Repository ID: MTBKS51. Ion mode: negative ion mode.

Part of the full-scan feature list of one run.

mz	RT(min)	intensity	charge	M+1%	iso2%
103.920	4.20	1.2e1	-	-	-
358.021	4.20	9.1e0	-	-	-
125.870	4.20	5.1e0	-	-	-
115.000	4.20	5.1e0	-	-	-
160.889	4.20	4.1e0	-	-	-
209.042	4.21	2.9e1	-	-	-
102.948	4.22	2.0e1	-	-	-
163.034	4.22	1.3e1	-	-	-
162.977	4.22	1.1e1	-	-	-
118.990	4.24	9.1e0	-	-	-
650.078	4.24	7.1e0	-	-	-
132.863	4.25	4.1e0	-	-	-
969.186	4.27	2.4e1	-	-	-
134.987	4.27	8.1e0	-	-	-
161.044	4.28	3.2e1	-	-	-
113.022	4.29	1.9e1	-	-	-
363.077	4.29	9.1e0	-	-	-
813.281	4.29	4.1e0	-	-	-
236.120	4.30	1.6e1	-	-	-
380.036	4.30	1.3e1	-	-	-
409.088	4.30	8.1e0	-	-	-
183.010	4.32	1.9e1	-	-	-
151.915	4.32	3.0e0	-	-	-
190.924	4.33	1.0e1	-	-	-
103.918	4.33	8.1e0	-	-	-
117.929	4.33	7.0e0	-	-	-
623.162	4.34	1.8e1	-	-	-
178.975	4.36	1.2e1	-	-	-
853.142	4.37	2.7e1	-	-	-
850.176	4.37	6.1e0	-	-	-
100.933	4.39	7.2e0	-	-	-
785.124	4.39	6.1e0	-	-	-
161.049	4.40	1.1e1	-	-	-
825.235	4.41	2.5e1	-	-	-
117.926	4.41	5.7e0	-	-	-
103.923	4.42	9.2e0	-	-	-
419.130	4.43	2.5e1	-	-	-
146.939	4.44	1.8e1	-	-	-
162.984	4.44	1.6e1	-	-	-
739.213	4.44	1.6e1	-	-	-
134.985	4.44	1.3e1	-	-	-
118.996	4.44	6.1e0	-	-	-
206.967	4.45	1.7e1	-	-	-
943.321	4.46	1.2e1	-	-	-
134.863	4.47	6.1e0	-	-	-
829.292	4.47	2.2e1	-	-	-
727.186	4.47	1.0e1	-	-	-
849.274	4.48	3.0e0	-	-	-
532.968	4.51	2.6e1	-	-	-
580.982	4.52	1.7e1	-	-	-
115.918	4.52	1.1e1	-	-	-
557.013	4.52	1.8e1	-	-	-
152.893	4.52	1.7e1	-	-	-
545.040	4.52	1.5e1	-	-	-
525.048	4.53	2.7e1	-	-	-
486.108	4.55	1.6e1	-	-	-
101.934	4.55	4.1e0	-	-	-
520.075	4.57	3.2e1	-	-	-
487.115	4.57	1.9e1	-	-	-
502.119	4.57	1.8e1	-	-	-
777.227	4.57	9.1e0	-	-	-
178.970	4.57	6.6e0	-	-	-
581.168	4.57	1.9e1	-	-	-
160.892	4.58	4.7e0	-	-	-
717.006	4.58	4.1e0	-	-	-
117.924	4.59	7.1e0	-	-	-
414.077	4.59	6.1e0	-	-	-
262.864	4.59	3.0e0	-	-	-
102.949	4.60	1.9e1	-	-	-
145.933	4.60	1.0e1	-	-	-
112.984	4.62	6.1e0	-	-	-
862.272	4.63	6.1e0	-	-	-
134.986	4.63	1.2e1	-	-	-
975.363	4.64	3.3e1	-	-	-
959.366	4.64	2.1e1	-	-	-
118.994	4.64	1.4e1	-	-	-
162.977	4.64	7.1e0	-	-	-
187.980	4.64	4.1e0	-	-	-
976.354	4.65	1.9e1	-	-	-
591.168	4.65	9.1e0	-	-	-
218.865	4.66	1.0e1	-	-	-
262.860	4.66	8.0e0	-	-	-
105.932	4.66	4.1e0	-	-	-
146.938	4.67	1.1e1	-	-	-
174.873	4.68	9.1e0	-	-	-
575.124	4.69	1.3e1	-	-	-
118.990	4.69	7.1e0	-	-	-
671.074	4.69	4.1e0	-	-	-
102.949	4.70	2.2e1	-	-	-
330.135	4.70	2.1e1	-	-	-
510.193	4.73	7.1e0	-	-	-
777.230	4.74	7.0e0	-	-	-
806.240	4.74	4.7e0	-	-	-
555.213	4.74	1.7e1	-	-	-
115.917	4.74	1.2e1	-	-	-
455.018	4.75	9.1e0	-	-	-
102.946	4.76	2.2e1	-	-	-
117.927	4.76	9.1e0	-	-	-
585.176	4.77	1.3e1	-	-	-
178.978	4.78	1.2e1	-	-	-
977.296	4.78	1.1e1	-	-	-
371.103	4.79	1.3e1	-	-	-
353.097	4.79	2.4e1	-	-	-
856.317	4.79	1.6e1	-	-	-
162.982	4.79	1.0e1	-	-	-
341.096	4.80	3.4e1	-	-	-
218.872	4.80	6.1e0	-	-	-
118.995	4.82	6.1e0	-	-	-
112.986	4.83	8.3e0	-	-	-
174.875	4.84	5.1e0	-	-	-
565.182	4.85	9.1e0	-	-	-
1375.324	4.86	1.1e1	-	-	-
457.002	4.88	2.6e1	-	-	-
1127.051	4.90	2.8e1	-	-	-
115.921	4.90	1.8e1	-	-	-
1078.117	4.90	1.6e1	-	-	-
121.026	4.90	1.2e1	-	-	-
238.046	4.90	3.1e1	-	-	-
422.983	4.90	2.4e1	-	-	-
693.118	4.90	1.5e1	-	-	-
726.064	4.90	1.5e1	-	-	-
195.026	4.90	1.3e1	-	-	-
147.005	4.90	9.8e0	-	-	-
780.032	4.91	3.1e1	-	-	-
1126.031	4.91	3.0e1	-	-	-
1094.097	4.91	2.4e1	-	-	-
832.973	4.91	2.3e1	-	-	-
1042.197	4.91	2.3e1	-	-	-
153.051	4.91	1.5e1	-	-	-
650.157	4.91	1.5e1	-	-	-
1087.110	4.91	1.4e1	-	-	-
807.315	4.91	1.3e1	-	-	-
801.053	4.92	2.3e1	-	-	-
355.059	4.92	1.7e1	-	-	-
487.962	4.92	1.5e1	-	-	-
482.981	4.92	1.2e1	-	-	-
772.016	4.92	9.1e0	-	-	-
143.949	4.92	8.1e0	-	-	-
437.985	4.93	2.7e1	-	-	-
803.010	4.93	1.9e1	-	-	-
485.974	4.93	1.7e1	-	-	-
447.115	4.93	1.3e1	-	-	-
356.076	4.93	9.1e0	-	-	-
820.031	4.94	1.2e1	-	-	-
492.071	4.94	1.0e1	-	-	-
754.218	4.95	1.7e1	-	-	-
771.005	4.95	1.0e1	-	-	-
578.148	4.96	1.8e1	-	-	-
554.917	4.96	1.5e1	-	-	-
466.932	4.97	1.0e1	-	-	-
457.938	4.97	6.1e0	-	-	-
802.989	4.98	3.1e1	-	-	-
785.973	4.98	2.2e1	-	-	-
699.107	4.98	2.1e1	-	-	-
1125.060	4.98	1.6e1	-	-	-
203.068	4.98	1.4e1	-	-	-
1123.054	4.98	1.3e1	-	-	-
143.949	4.99	3.5e1	-	-	-
716.015	4.99	2.9e1	-	-	-
780.044	4.99	1.3e1	-	-	-
830.977	4.99	1.2e1	-	-	-
433.109	4.99	1.2e1	-	-	-
501.913	4.99	1.1e1	-	-	-
943.350	4.99	1.0e1	-	-	-
696.153	4.99	1.0e1	-	-	-
116.007	5.00	1.9e1	-	-	-
209.046	5.00	1.7e1	-	-	-
776.049	5.00	8.1e0	-	-	-
779.031	5.00	7.1e0	-	-	-
524.994	5.01	1.6e1	-	-	-
833.996	5.01	8.1e0	-	-	-
505.104	5.02	7.1e0	-	-	-
767.040	5.03	4.3e0	-	-	-
755.211	5.03	4.1e0	-	-	-
103.920	5.04	1.1e1	-	-	-
100.924	5.06	6.1e0	-	-	-
755.211	5.07	4.1e0	-	-	-
389.110	5.07	1.8e1	-	-	-
218.869	5.08	9.1e0	-	-	-
183.011	5.09	1.7e1	-	-	-
102.948	5.10	2.3e1	-	-	-
565.039	5.11	3.0e0	-	-	-
115.916	5.12	8.5e0	-	-	-
710.101	5.12	6.1e0	-	-	-
125.871	5.12	5.3e0	-	-	-
591.170	5.12	2.4e1	-	-	-
115.006	5.12	1.2e1	-	-	-
134.987	5.14	1.6e1	-	-	-
101.942	5.14	3.0e0	-	-	-
257.127	5.15	2.9e1	-	-	-
173.872	5.15	9.1e0	-	-	-
610.095	5.15	9.1e0	-	-	-
224.061	5.16	7.9e0	-	-	-
658.044	5.16	7.1e0	-	-	-
708.110	5.16	6.1e0	-	-	-
206.972	5.17	1.8e1	-	-	-
352.850	5.18	6.1e0	-	-	-
101.022	5.18	8.1e0	-	-	-
163.030	5.18	4.1e0	-	-	-
535.298	5.19	1.7e1	-	-	-
754.241	5.19	1.0e1	-	-	-
450.089	5.19	6.1e0	-	-	-
143.986	5.19	3.0e0	-	-	-
146.937	5.20	1.6e1	-	-	-
533.165	5.20	1.3e1	-	-	-
428.105	5.20	8.1e0	-	-	-
518.108	5.20	3.0e0	-	-	-
173.875	5.23	8.1e0	-	-	-
730.045	5.24	2.8e1	-	-	-
103.914	5.24	1.1e1	-	-	-
174.879	5.24	6.1e0	-	-	-
342.109	5.24	5.3e0	-	-	-
118.922	5.24	3.8e0	-	-	-
537.324	5.25	8.1e0	-	-	-
995.330	5.26	1.9e1	-	-	-
178.975	5.26	1.0e1	-	-	-
789.217	5.26	9.1e0	-	-	-
500.146	5.27	3.4e1	-	-	-
753.213	5.27	3.0e1	-	-	-
1183.292	5.27	4.1e0	-	-	-
134.986	5.28	1.0e1	-	-	-
115.000	5.28	1.0e1	-	-	-
222.047	5.28	6.1e0	-	-	-
206.973	5.29	2.2e1	-	-	-
535.302	5.29	9.8e0	-	-	-
145.928	5.31	7.1e0	-	-	-
385.141	5.32	1.8e1	-	-	-
117.924	5.32	1.1e1	-	-	-
229.008	5.32	4.1e0	-	-	-
797.265	5.33	1.5e1	-	-	-
162.983	5.33	1.1e1	-	-	-
117.928	5.33	1.0e1	-	-	-
731.037	5.34	1.3e1	-	-	-
174.870	5.34	9.0e0	-	-	-
514.100	5.34	7.1e0	-	-	-
822.310	5.34	1.6e1	-	-	-
206.967	5.35	1.7e1	-	-	-
759.228	5.36	1.8e1	-	-	-
427.104	5.36	1.4e1	-	-	-
172.867	5.36	8.0e0	-	-	-
688.248	5.39	4.1e0	-	-	-
179.106	5.40	2.0e1	-	-	-
474.034	5.40	9.1e0	-	-	-
134.989	5.41	1.4e1	-	-	-
103.917	5.41	1.1e1	-	-	-
501.146	5.42	1.9e1	-	-	-
590.151	5.44	1.2e1	-	-	-
693.080	5.45	1.9e1	-	-	-
367.103	5.45	1.7e1	-	-	-
419.086	5.45	1.7e1	-	-	-
681.363	5.45	1.1e1	-	-	-
708.085	5.45	2.3e1	-	-	-
738.076	5.45	1.5e1	-	-	-
716.040	5.45	1.0e1	-	-	-
190.920	5.45	8.1e0	-	-	-
215.030	5.46	3.0e0	-	-	-
183.011	5.47	1.5e1	-	-	-
112.987	5.49	1.1e1	-	-	-
387.139	5.50	1.3e1	-	-	-
178.975	5.50	1.0e1	-	-	-
118.988	5.50	7.1e0	-	-	-
125.871	5.51	1.3e1	-	-	-
517.126	5.52	8.1e0	-	-	-
134.888	5.52	6.1e0	-	-	-
127.873	5.54	8.3e0	-	-	-
535.304	5.55	1.7e1	-	-	-
677.130	5.56	3.3e1	-	-	-
561.116	5.56	3.0e0	-	-	-
101.938	5.57	6.1e0	-	-	-
100.932	5.58	1.3e1	-	-	-
151.920	5.60	3.0e0	-	-	-
102.943	5.62	1.9e1	-	-	-
173.865	5.62	1.5e1	-	-	-
162.980	5.64	1.8e1	-	-	-
133.012	5.64	1.2e1	-	-	-
125.875	5.65	2.2e1	-	-	-
117.928	5.65	1.4e1	-	-	-
225.111	5.66	2.4e1	-	-	-
262.858	5.66	1.0e1	-	-	-
146.936	5.68	1.2e1	-	-	-
134.986	5.68	1.2e1	-	-	-
183.015	5.68	9.1e0	-	-	-
575.135	5.69	1.6e1	-	-	-
102.948	5.70	1.9e1	-	-	-
103.914	5.70	1.2e1	-	-	-
127.866	5.70	8.1e0	-	-	-
573.154	5.70	6.6e0	-	-	-
543.159	5.71	2.9e1	-	-	-
821.307	5.71	7.1e0	-	-	-
112.984	5.72	2.3e1	-	-	-
100.931	5.73	1.1e1	-	-	-
117.926	5.73	9.1e0	-	-	-
717.099	5.73	8.1e0	-	-	-
218.866	5.73	6.1e0	-	-	-
206.971	5.76	2.0e1	-	-	-
837.299	5.76	1.3e1	-	-	-
165.910	5.78	6.1e0	-	-	-
162.983	5.80	1.2e1	-	-	-
103.917	5.82	1.6e1	-	-	-
133.010	5.82	1.0e1	-	-	-
523.347	5.83	1.1e1	-	-	-
134.899	5.83	3.0e0	-	-	-
101.933	5.83	1.1e1	-	-	-
144.922	5.85	7.1e0	-	-	-
117.929	5.86	1.1e1	-	-	-
145.933	5.86	1.1e1	-	-	-
173.869	5.86	1.0e1	-	-	-
464.102	5.87	2.4e1	-	-	-
102.948	5.88	2.0e1	-	-	-
100.934	5.88	9.7e0	-	-	-
102.945	5.89	2.0e1	-	-	-
134.991	5.89	7.7e0	-	-	-
206.970	5.90	2.4e1	-	-	-
134.983	5.90	1.2e1	-	-	-
178.980	5.90	8.5e0	-	-	-
521.321	5.92	2.9e1	-	-	-
144.918	5.92	6.6e0	-	-	-
836.322	5.93	3.0e1	-	-	-
883.283	5.94	6.1e0	-	-	-
146.932	5.96	9.1e0	-	-	-
626.987	5.98	6.1e0	-	-	-
572.027	5.99	1.1e1	-	-	-
101.938	5.99	7.1e0	-	-	-
593.013	6.00	1.5e1	-	-	-
536.039	6.00	6.1e0	-	-	-
955.201	6.00	2.2e1	-	-	-
115.919	6.00	2.0e1	-	-	-
1006.118	6.00	1.8e1	-	-	-
954.208	6.00	1.3e1	-	-	-
678.121	6.00	1.3e1	-	-	-
723.957	6.01	6.1e0	-	-	-
188.853	6.01	4.1e0	-	-	-
529.014	6.02	3.3e1	1	21	-
969.208	6.02	2.1e1	-	-	-
573.025	6.02	1.6e1	-	-	-
367.107	6.02	5.1e0	-	-	-
677.138	6.03	1.4e1	-	-	-
152.895	6.03	9.7e0	-	-	-
428.101	6.04	2.8e1	-	-	-
496.099	6.04	2.3e1	-	-	-
536.039	6.04	6.1e0	-	-	-
134.893	6.04	6.1e0	-	-	-
217.866	6.04	5.1e0	-	-	-
593.022	6.05	1.5e1	-	-	-
100.932	6.05	1.1e1	-	-	-
481.101	6.05	1.0e1	-	-	-
1022.126	6.05	1.4e1	-	-	-
430.121	6.05	1.3e1	-	-	-
183.013	6.06	1.4e1	-	-	-
118.993	6.06	1.3e1	-	-	-
263.147	6.07	1.4e1	-	-	-
150.904	6.07	5.1e0	-	-	-
619.297	6.08	1.0e1	-	-	-
146.936	6.09	1.2e1	-	-	-
262.854	6.10	8.1e0	-	-	-
102.952	6.11	2.1e1	-	-	-
678.216	6.11	3.0e0	-	-	-
592.159	6.11	2.0e1	1	35	-
122.895	6.11	5.0e0	-	-	-
171.098	6.12	7.3e0	-	-	-
100.931	6.13	9.1e0	-	-	-
173.869	6.13	8.1e0	-	-	-
174.878	6.14	8.1e0	-	-	-
519.318	6.16	1.6e1	-	-	-
114.936	6.16	5.2e0	-	-	-
677.117	6.16	1.6e1	-	-	-
178.978	6.17	1.2e1	-	-	-
690.068	6.19	1.4e1	-	-	-
101.937	6.19	8.1e0	-	-	-
593.004	6.19	4.1e0	-	-	-
136.890	6.20	4.1e0	-	-	-
147.890	6.20	3.0e0	-	-	-
145.933	6.22	1.5e1	-	-	-
134.982	6.22	1.1e1	-	-	-
125.931	6.22	7.1e0	-	-	-
563.338	6.22	6.1e0	-	-	-
173.868	6.22	7.1e0	-	-	-
102.948	6.23	2.9e1	-	-	-
694.060	6.23	3.0e0	-	-	-
117.926	6.24	1.7e1	-	-	-
206.975	6.25	1.7e1	-	-	-
577.289	6.25	3.0e0	-	-	-
573.263	6.26	3.1e0	-	-	-
563.353	6.28	5.1e0	-	-	-
163.911	6.28	3.0e0	-	-	-
183.011	6.30	1.5e1	-	-	-
112.982	6.30	6.1e0	-	-	-
159.890	6.31	6.1e0	-	-	-
125.873	6.33	1.8e1	-	-	-
115.918	6.33	2.0e1	-	-	-
162.838	6.33	5.1e0	-	-	-
641.116	6.34	2.3e1	-	-	-
206.971	6.34	1.8e1	-	-	-
146.942	6.35	1.5e1	-	-	-
349.024	6.35	4.8e0	-	-	-
117.927	6.36	1.5e1	-	-	-
595.109	6.36	1.2e1	-	-	-
190.924	6.36	8.1e0	-	-	-
134.983	6.37	1.1e1	-	-	-
135.900	6.37	6.1e0	-	-	-
